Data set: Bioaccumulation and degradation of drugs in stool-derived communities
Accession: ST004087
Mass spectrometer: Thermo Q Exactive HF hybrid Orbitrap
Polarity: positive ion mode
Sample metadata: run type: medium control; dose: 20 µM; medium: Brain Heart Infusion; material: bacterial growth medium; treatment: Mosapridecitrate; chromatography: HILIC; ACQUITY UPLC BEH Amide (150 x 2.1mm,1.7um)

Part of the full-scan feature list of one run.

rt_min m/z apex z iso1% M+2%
2.78 383.204 1.9e6 - - -
2.78 274.092 1.8e6 - - -
2.78 188.035 1.4e6 - - -
2.78 502.251 1.3e6 - - -
2.78 345.177 1.3e6 - - -
2.78 166.062 8.2e5 - - -
2.78 303.145 7.9e5 - - -
2.78 408.198 7.4e5 - - -
2.78 327.166 6.7e5 - - -
2.78 334.144 6.3e5 - - -
2.78 409.183 6.0e5 - - -
2.78 368.146 5.7e5 - - -
2.78 718.361 5.4e5 - - -
2.78 647.325 4.8e5 - - -
2.78 271.176 4.2e5 - - -
2.79 230.186 4.0e6 - - -
2.79 340.198 3.7e6 1 13 -
2.79 328.694 1.4e6 2 46 -
2.79 361.198 1.3e6 - - -
2.79 487.217 1.1e6 - - -
2.79 423.260 9.6e5 - - -
2.79 454.193 6.5e5 - - -
2.79 693.249 6.1e5 - - -
2.79 184.073 3.7e6 - - -
2.79 125.000 2.6e6 - - -
2.79 389.203 2.6e6 - - -
2.79 656.380 2.5e6 1 34 -
2.79 263.106 2.4e6 - - -
2.79 519.229 1.9e6 - - -
2.79 252.171 1.8e6 - - -
2.79 259.275 1.7e6 - - -
2.79 265.085 1.6e6 - - -
2.79 256.953 1.5e6 - - -
2.79 198.124 1.5e6 - - -
2.79 467.262 1.0e6 - - -
2.79 296.066 9.0e5 - - -
2.79 64.779 8.9e5 - - -
2.79 333.166 8.4e5 - - -
2.79 390.752 7.8e5 - - -
2.79 98.985 7.1e5 - - -
